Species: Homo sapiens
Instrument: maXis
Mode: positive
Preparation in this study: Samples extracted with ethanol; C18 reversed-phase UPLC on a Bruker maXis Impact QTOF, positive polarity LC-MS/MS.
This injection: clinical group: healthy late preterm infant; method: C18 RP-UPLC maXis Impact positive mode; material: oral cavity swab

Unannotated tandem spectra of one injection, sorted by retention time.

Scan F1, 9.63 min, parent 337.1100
<peaks>
86.0620,4
95.0863,3
204.8913,3
335.1902,7
337.1103,100
</peaks>

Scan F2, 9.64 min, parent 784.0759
<peaks>
99.0822,23
115.0782,39
117.0923,100
137.1090,12
157.1058,47
157.1228,39
175.1353,80
186.1266,61
206.1433,13
215.1485,27
233.1798,61
234.1825,13
244.1687,21
273.1955,12
291.2213,18
313.2023,33
331.2156,26
371.2495,16
387.2423,12
389.2575,87
390.2633,16
445.2793,12
447.2995,95
448.3019,34
505.3425,94
506.3450,28
561.3673,13
563.3868,69
564.3887,30
621.4273,70
622.4349,24
677.4572,13
679.4693,55
680.4741,18
737.5175,49
738.5171,25
</peaks>

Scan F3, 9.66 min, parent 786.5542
<peaks>
81.0332,1
99.0822,1
115.0778,1
117.0930,3
157.1064,2
157.1248,2
175.1349,3
186.1273,2
215.1472,1
233.1775,1
244.1708,1
273.1941,1
291.2220,1
313.2038,1
331.2138,1
371.2433,1
387.2415,1
389.2586,4
390.2624,1
429.2883,1
445.2826,1
447.2998,5
448.3031,1
503.3320,1
505.3431,5
506.3441,1
561.3669,1
563.3856,4
564.3867,1
621.4264,4
622.4301,1
679.4695,3
680.4729,1
737.5115,2
738.5164,1
786.5540,100
</peaks>

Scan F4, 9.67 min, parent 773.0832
<peaks>
81.0330,12
87.0459,16
99.0819,29
108.0883,15
115.0768,56
117.0928,100
157.1070,28
157.1241,38
175.1360,77
185.1187,13
186.1268,36
233.1781,45
313.2016,26
331.2145,25
371.2470,16
387.2382,19
389.2563,61
390.2625,13
445.2813,21
447.2994,74
448.3038,19
503.3256,12
505.3420,76
506.3464,19
561.3740,17
563.3848,72
564.3883,16
619.4128,20
621.4305,67
622.4286,16
677.4587,12
679.4704,52
680.4746,12
737.5150,34
738.5127,14
771.5305,38
</peaks>

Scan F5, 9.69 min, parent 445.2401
<peaks>
179.0703,6
259.0352,13
315.1050,12
333.1085,11
389.1763,24
443.3413,100
445.2368,25
</peaks>

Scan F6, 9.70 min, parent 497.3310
<peaks>
97.1018,4
261.1142,4
318.7963,6
336.8094,9
363.7931,3
381.8048,4
426.7987,7
494.5730,100
495.4702,3
495.5749,38
497.3317,48
</peaks>

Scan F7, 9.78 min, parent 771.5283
<peaks>
87.0451,3
99.0814,2
115.0792,3
117.0904,5
157.1096,2
157.1256,3
186.1324,1
203.1273,2
337.1116,3
341.1952,2
359.2090,2
389.2540,2
417.2565,2
447.2982,2
475.2934,2
476.2983,2
505.3392,2
561.3717,2
563.3881,3
621.4276,1
622.4296,2
649.4160,2
679.4716,4
748.5269,2
749.0243,3
769.2026,2
769.5504,2
771.5290,100
</peaks>

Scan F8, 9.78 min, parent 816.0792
<peaks>
87.0461,1
99.0805,1
115.0779,1
117.0922,6
157.1058,1
157.1252,2
175.1346,5
186.1241,3
206.1440,1
215.1497,2
233.1785,2
244.1700,1
255.1595,1
331.2131,2
355.0342,2
371.2442,1
389.2578,3
390.2582,2
447.3009,4
448.3016,1
505.3417,4
506.3457,2
563.3832,6
564.3828,2
621.4286,4
622.4288,3
634.5903,1
652.5966,2
679.4747,4
680.4698,1
737.5167,2
738.5143,2
795.5571,2
813.5640,1
814.5683,4
816.0780,100
</peaks>

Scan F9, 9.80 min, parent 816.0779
<peaks>
99.0826,1
115.0780,1
117.0937,5
157.1051,3
157.1252,3
175.1354,4
186.1254,2
206.1438,1
215.1478,2
233.1777,2
244.1680,1
273.1909,1
302.2119,1
313.1994,1
331.2227,1
371.2425,1
387.2417,1
389.2566,5
390.2581,1
447.2971,7
448.3038,1
505.3419,5
506.3406,1
561.3668,1
563.3854,5
564.3912,2
621.4277,4
622.4292,1
679.4716,5
680.4768,2
737.5093,3
738.5161,2
795.5590,3
796.5572,1
814.5720,6
816.0782,100
</peaks>

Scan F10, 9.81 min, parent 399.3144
<peaks>
159.1201,4
396.4551,14
397.4627,6
399.3146,100
</peaks>

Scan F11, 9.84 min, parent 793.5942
<peaks>
59.0531,5
87.0452,30
97.0682,5
99.0816,28
101.0980,5
108.0879,98
115.0771,47
117.0929,96
118.0964,14
133.0873,7
137.1080,40
157.1253,56
159.1409,6
166.1314,25
173.1198,8
175.1355,100
195.1524,12
204.1591,9
215.1666,7
231.1637,6
233.1776,59
234.1837,6
251.1914,10
291.2231,13
292.2205,5
309.2322,9
337.1070,11
349.2593,7
367.2736,20
409.2721,7
425.3209,14
483.3613,8
496.3297,6
541.4031,5
679.4727,5
737.5079,6
</peaks>

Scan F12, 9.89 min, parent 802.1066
<peaks>
99.0819,22
108.0882,14
115.0771,49
117.0922,75
157.1074,26
157.1235,36
175.1349,64
186.1263,31
215.1659,11
233.1779,40
255.1597,10
313.2016,14
331.2156,25
371.2427,13
387.2412,15
389.2553,52
390.2612,12
445.2840,20
447.2994,61
448.2993,20
503.3277,19
505.3420,59
506.3444,16
561.3701,17
563.3859,62
564.3867,14
619.4124,18
621.4264,45
622.4273,14
679.4698,43
680.4800,19
737.5151,39
738.5161,11
795.5551,26
796.5640,11
800.5516,100
</peaks>

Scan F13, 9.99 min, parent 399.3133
<peaks>
132.0831,10
150.0937,25
396.4625,4
397.2998,3
399.3134,100
</peaks>

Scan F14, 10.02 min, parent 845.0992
<peaks>
99.0827,1
115.0778,2
117.0928,4
157.1078,3
157.1210,2
175.1349,4
176.1404,1
177.1228,1
186.1268,4
215.1506,2
233.1773,2
273.1973,1
291.2222,1
302.2095,1
313.2060,2
331.2145,2
371.2436,1
389.2557,6
390.2576,1
447.3015,5
448.3020,2
505.3398,6
506.3483,2
563.3844,4
564.3870,2
621.4296,5
622.4318,2
679.4715,5
680.4727,2
737.5140,4
738.5090,2
795.5490,3
796.5588,2
842.6084,1
843.5835,11
845.0988,100
</peaks>

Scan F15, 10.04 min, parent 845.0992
<peaks>
99.0819,1
115.0762,3
117.0934,5
157.1059,2
157.1244,3
175.1357,4
186.1281,4
206.1421,1
215.1485,1
233.1775,2
244.1705,2
255.1594,1
313.2018,2
331.2148,2
389.2534,6
390.2598,1
445.2816,1
447.2992,7
448.3070,2
505.3406,7
506.3462,2
563.3854,7
564.3904,3
619.4089,1
621.4261,7
622.4299,3
677.4581,1
679.4686,5
680.4717,2
737.5143,4
738.5176,2
795.5588,3
796.5594,2
842.6126,1
843.5919,12
845.0986,100
</peaks>

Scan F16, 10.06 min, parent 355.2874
<peaks>
354.3775,100
355.2876,58
355.3829,28
</peaks>

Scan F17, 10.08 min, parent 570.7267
<peaks>
117.0933,3
138.0913,3
154.0556,2
155.0805,5
161.0108,4
174.0738,11
175.0728,10
175.1369,4
203.0950,9
204.0944,6
209.0345,7
232.1153,10
233.1140,5
247.0480,7
249.0665,10
251.0614,3
261.1374,3
262.1329,4
307.1108,7
315.1609,2
331.2151,2
337.1122,4
365.1466,4
389.2577,6
423.1923,4
445.2829,2
447.3111,5
505.3499,5
539.2787,4
540.2878,3
563.3848,7
568.5042,5
570.7275,100
</peaks>

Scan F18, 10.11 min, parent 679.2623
<peaks>
337.1093,57
338.1128,10
365.1409,100
366.1450,23
367.1449,3
</peaks>

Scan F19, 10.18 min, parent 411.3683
<peaks>
81.0730,11
93.0697,6
95.0879,4
107.0512,4
109.1019,7
119.0852,6
133.1039,5
135.1209,4
145.1023,9
147.1160,5
157.1040,5
163.1179,4
163.1484,3
171.1190,4
175.1196,5
393.3603,5
411.3700,100
</peaks>

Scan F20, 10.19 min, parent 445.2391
<peaks>
179.0676,9
259.0396,5
315.0981,7
333.1088,6
343.1698,4
389.1783,15
443.3412,100
445.2406,29
</peaks>

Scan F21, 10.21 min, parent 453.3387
<peaks>
138.1284,6
149.0625,12
187.0397,100
188.0435,8
205.0538,5
270.3184,9
318.7978,7
451.2654,6
453.3424,7
</peaks>

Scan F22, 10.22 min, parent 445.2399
<peaks>
139.0790,4
157.1047,3
179.0715,7
259.0410,4
315.1045,9
389.1764,12
443.3407,100
445.2386,27
</peaks>

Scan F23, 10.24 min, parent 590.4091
<peaks>
99.0821,2
117.0928,3
155.0822,3
174.0738,6
175.1360,4
191.0199,2
199.1722,3
203.0953,7
204.0918,6
209.0334,4
232.1137,5
233.1143,4
247.0493,2
249.0656,9
251.0588,2
261.1397,4
290.1580,4
307.1082,2
313.2122,3
380.2495,3
389.2562,9
390.2621,2
423.1963,4
447.2964,7
467.3134,3
481.2317,3
505.3384,6
554.3833,2
563.3826,8
564.3801,2
588.4012,2
590.4096,100
</peaks>

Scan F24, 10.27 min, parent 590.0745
<peaks>
117.0914,4
155.0810,4
174.0737,13
175.0707,2
203.0963,11
204.0934,4
209.0347,4
232.1159,7
233.1159,3
247.0489,3
249.0692,6
261.1385,4
305.0920,2
307.1028,3
313.2003,2
333.2073,5
347.1383,2
365.1500,4
371.2459,4
389.2560,6
409.2708,3
423.1968,3
438.2956,4
447.2989,7
481.2359,3
496.3377,3
505.3429,8
539.2739,3
563.3823,4
590.0745,100
</peaks>

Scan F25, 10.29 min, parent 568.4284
<peaks>
87.0454,17
99.0830,10
108.0878,8
115.0769,10
117.0922,17
133.0874,3
157.1243,8
175.1370,11
233.1778,3
310.3077,3
411.3686,100
412.3750,26
</peaks>

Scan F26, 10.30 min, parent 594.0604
<peaks>
174.0740,18
175.0728,14
183.0797,8
203.0945,21
204.0950,6
207.0175,5
209.0331,10
232.1173,13
233.1094,8
247.0520,15
249.0635,17
251.0603,8
261.1386,11
289.1007,6
305.0950,9
307.1078,10
309.1073,6
331.2173,5
347.1427,6
365.1509,12
389.2577,6
423.1923,12
447.3019,12
481.2393,11
505.3412,12
506.3420,6
521.2626,5
539.2827,8
563.3907,10
564.3843,6
590.0745,7
590.4082,27
590.7442,100
591.0784,54
591.4103,12
591.7411,5
</peaks>

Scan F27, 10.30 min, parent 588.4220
<peaks>
117.0931,31
174.0743,100
175.0735,35
175.1348,28
203.0954,75
204.0914,21
232.1171,70
247.0513,19
249.0645,22
261.1375,43
290.1602,19
305.1721,20
307.1098,19
313.2026,17
331.2156,17
333.2076,25
365.1512,14
380.2514,22
389.2602,46
400.2699,17
409.2737,27
447.3006,40
448.2999,24
467.3155,17
481.2330,16
496.3289,21
505.3378,45
506.3458,15
539.2808,22
558.0316,21
563.3801,30
564.3871,16
</peaks>

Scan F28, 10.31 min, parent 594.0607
<peaks>
99.0831,7
174.0749,22
175.0722,14
203.0945,17
204.0933,7
209.0335,16
211.0308,12
232.1156,12
233.1130,9
247.0508,21
249.0649,23
251.0615,13
261.1395,5
305.0938,9
307.1053,14
331.2148,5
347.1394,5
363.1414,6
365.1524,18
367.1501,6
389.2576,7
405.1820,5
423.1928,9
447.2962,12
481.2365,13
505.3372,11
506.3421,6
539.2788,7
563.3865,14
564.3929,6
590.0748,6
590.4100,26
590.7444,100
591.0812,40
591.4090,17
591.4697,6
</peaks>

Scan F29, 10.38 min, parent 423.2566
<peaks>
89.0618,4
107.0869,4
134.9884,7
152.9970,35
162.9802,31
180.9917,100
181.9972,4
199.0029,11
237.0631,6
421.2083,4
</peaks>

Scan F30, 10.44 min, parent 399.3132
<peaks>
95.0878,3
173.0109,3
173.1349,3
174.9898,3
189.0096,3
396.4240,8
397.2963,3
397.3532,11
397.4316,4
399.3138,100
</peaks>

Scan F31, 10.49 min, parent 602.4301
<peaks>
99.0818,25
115.0777,28
117.0930,52
155.0800,24
157.1069,18
174.0750,21
175.1361,32
203.0931,24
232.1153,20
249.0636,24
313.2044,32
315.1610,25
319.1974,20
331.2121,25
351.2297,23
371.2458,27
380.2507,28
387.2441,21
389.2554,73
390.2559,17
409.2737,49
409.7735,23
438.2884,43
438.7976,20
445.2829,26
447.2990,100
448.3053,17
467.3112,35
467.8197,19
468.3229,17
496.3366,22
496.8384,24
505.3389,68
506.3450,17
525.3578,17
563.3868,37
</peaks>

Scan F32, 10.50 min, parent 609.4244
<peaks>
99.0827,2
117.0926,5
155.0816,5
174.0746,13
175.0713,5
175.1349,3
203.0956,8
204.0912,3
209.0364,3
232.1167,7
247.0496,6
249.0669,9
261.1390,5
262.1357,3
290.1615,2
307.1072,4
331.2117,2
351.2311,3
365.1491,4
371.2434,3
380.2537,5
380.7578,2
389.2580,6
423.1920,4
438.2926,4
447.2970,10
467.3217,2
481.2389,4
496.3366,3
505.3393,9
506.3444,3
525.3602,4
539.2833,3
563.3867,9
597.3192,2
609.4238,100
</peaks>

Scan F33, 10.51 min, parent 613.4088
<peaks>
99.0819,6
117.0932,5
155.0797,7
174.0748,20
175.0719,10
191.0230,5
203.0958,27
204.0942,6
209.0350,10
232.1171,16
233.1154,8
247.0520,20
249.0665,14
251.0641,8
261.1393,15
305.0891,5
307.1064,13
309.1029,7
319.1784,4
347.1426,5
365.1536,15
389.2582,5
423.1967,10
425.1904,5
447.3006,11
481.2415,11
505.3425,13
539.2808,11
541.2768,6
563.3862,14
564.3879,5
597.3186,10
609.7552,38
610.0921,100
610.4264,49
610.7584,12
</peaks>

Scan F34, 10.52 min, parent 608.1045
<peaks>
99.0833,24
117.0902,24
155.0808,33
174.0741,93
175.0736,25
175.1326,24
186.1252,24
203.0949,100
204.0925,35
232.1172,90
233.1142,23
247.0539,18
249.0664,52
251.0602,19
261.1381,46
307.1112,16
313.2030,17
328.1906,17
365.1529,20
380.2516,24
380.7557,16
389.2544,32
409.2731,25
425.1908,16
438.2918,27
438.7933,20
447.2995,45
448.3075,17
467.3170,37
481.2391,20
496.3357,21
505.3427,41
539.2797,29
563.3813,39
597.3120,16
</peaks>

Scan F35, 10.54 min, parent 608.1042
<peaks>
99.0829,26
117.0923,36
155.0793,38
157.1041,22
174.0756,70
175.0715,54
175.1364,24
203.0955,100
204.0939,34
232.1171,73
233.1155,20
247.0541,28
249.0637,26
261.1371,72
290.1625,28
307.1088,31
313.2072,19
328.1872,26
342.2236,19
351.2347,22
380.2504,35
389.2549,52
409.2710,26
409.7746,23
438.2944,21
447.3004,63
467.3130,30
467.8143,20
481.2385,22
496.8453,21
505.3401,59
539.2762,28
563.3787,44
</peaks>

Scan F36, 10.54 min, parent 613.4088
<peaks>
117.0914,7
155.0792,8
174.0744,33
175.0740,7
175.1344,8
203.0960,16
204.0954,10
209.0347,8
232.1157,16
233.1155,9
247.0528,11
249.0679,23
251.0646,8
261.1396,7
290.1595,6
305.0915,9
307.1087,20
309.1068,8
365.1480,17
367.1483,6
389.2594,9
423.1928,12
447.2977,15
448.3048,5
481.2338,12
483.2325,6
505.3417,17
539.2760,9
563.3821,17
564.3838,8
597.3138,9
609.7580,43
610.0909,100
610.4252,57
610.7618,15
611.0966,9
</peaks>

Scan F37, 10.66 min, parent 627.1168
<peaks>
115.0761,21
117.0917,37
155.0803,14
174.0718,26
175.1376,27
186.1267,16
203.0936,32
232.1186,32
233.1149,14
233.1762,14
244.1691,17
249.0668,17
261.1379,24
313.2020,22
317.1763,57
380.2510,25
380.7533,16
389.2542,57
409.2744,25
438.2937,30
447.2965,51
448.3074,16
467.3144,17
467.8113,16
496.3374,28
496.8428,19
505.3447,43
525.3568,20
554.3813,16
563.3807,39
564.3877,14
621.4273,31
622.4360,19
623.0447,18
624.0403,88
625.5131,100
</peaks>

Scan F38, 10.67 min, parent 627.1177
<peaks>
115.0769,26
117.0920,77
155.0811,50
174.0763,45
175.0710,19
175.1335,37
203.0951,51
232.1162,52
249.0648,28
317.1745,93
331.2110,34
351.2280,30
371.2446,28
380.2501,35
389.2573,69
409.2687,26
409.7779,20
429.2852,18
438.2948,62
438.7950,24
447.2973,100
448.3051,25
467.3130,39
467.8104,20
496.3398,43
503.3242,18
505.3412,78
525.3572,22
554.3817,24
563.3793,58
564.3864,26
621.4272,82
622.4225,24
624.0441,91
625.5090,87
</peaks>

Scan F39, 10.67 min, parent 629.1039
<peaks>
99.0819,4
117.0928,7
155.0804,3
174.0763,6
175.1361,5
203.0946,6
232.1165,4
233.1166,3
233.1767,3
249.0650,4
261.1392,4
313.2000,3
317.1762,13
365.1537,3
371.2433,3
380.2507,5
389.2563,8
390.2609,2
409.2725,6
438.2969,7
438.7969,4
447.2986,13
448.3024,3
467.3144,5
496.3366,5
496.8364,3
503.3248,3
505.3415,9
506.3428,2
525.3579,4
563.3823,9
597.3212,3
621.4279,11
622.4275,3
625.5117,3
629.1043,100
</peaks>

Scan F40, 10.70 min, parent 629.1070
<peaks>
115.0773,2
117.0928,6
155.0800,5
174.0750,7
175.0711,3
175.1362,4
203.0967,5
209.0343,2
232.1158,5
233.1816,2
249.0644,5
261.1373,4
313.2032,4
317.1744,4
331.2135,3
351.2299,3
371.2476,2
380.2524,4
380.7547,2
389.2556,9
409.2707,6
409.7722,3
429.2888,3
438.2955,6
438.7979,3
447.3024,11
448.3032,3
467.3168,5
481.2384,3
496.3402,5
503.3253,2
505.3422,8
563.3834,7
621.4282,9
622.4246,3
629.1063,100
</peaks>
